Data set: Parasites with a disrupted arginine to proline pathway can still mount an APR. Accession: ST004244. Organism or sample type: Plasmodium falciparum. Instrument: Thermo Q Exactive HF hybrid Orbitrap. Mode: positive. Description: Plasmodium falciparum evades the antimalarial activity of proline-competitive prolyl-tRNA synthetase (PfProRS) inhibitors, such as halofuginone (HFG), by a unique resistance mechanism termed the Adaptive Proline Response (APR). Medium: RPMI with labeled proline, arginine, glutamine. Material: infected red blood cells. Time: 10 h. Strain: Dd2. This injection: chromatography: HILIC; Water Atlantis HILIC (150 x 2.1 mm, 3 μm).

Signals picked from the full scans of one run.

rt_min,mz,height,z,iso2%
7.00,163.133,8.7e5,-,-
7.00,231.170,6.1e5,-,-
7.00,144.982,4.1e5,-,-
7.01,158.027,1.5e6,-,-
7.01,182.081,1.2e6,-,-
7.03,101.071,9.4e5,-,-
7.03,146.165,6.0e5,-,-
7.03,196.169,3.0e6,-,-
7.03,100.075,2.5e6,-,-
7.03,182.081,1.7e6,1,-
7.03,187.225,8.4e5,-,-
7.03,704.484,4.3e5,-,-
7.03,124.087,2.3e6,-,-
7.03,182.985,1.1e6,-,-
7.03,74.096,1.0e6,-,-
7.03,288.289,5.4e5,-,-
7.04,130.159,5.0e5,-,-
7.04,95.060,5.0e5,1,-
7.04,144.982,4.5e5,-,-
7.06,198.185,3.9e6,-,-
7.06,196.169,2.9e6,-,-
7.06,644.425,8.0e5,1,10
7.07,102.128,4.0e5,1,-
7.08,100.075,2.5e6,-,-
7.08,158.027,1.7e6,-,-
7.08,182.985,8.7e5,-,-
7.08,91.054,9.2e5,-,-
7.08,163.133,8.3e5,-,-
7.10,163.133,9.9e5,-,-
7.10,292.190,5.2e5,1,-
7.10,100.076,2.3e6,-,-
7.10,308.221,9.1e5,1,-
7.11,118.065,5.3e5,-,-
7.12,184.073,1.4e6,1,-
7.12,174.136,1.2e6,-,-
7.12,700.451,5.1e5,-,-
7.12,141.000,4.5e5,-,-
7.12,109.076,4.5e5,1,-
7.13,132.102,2.0e6,-,-
7.14,678.469,2.1e6,1,-
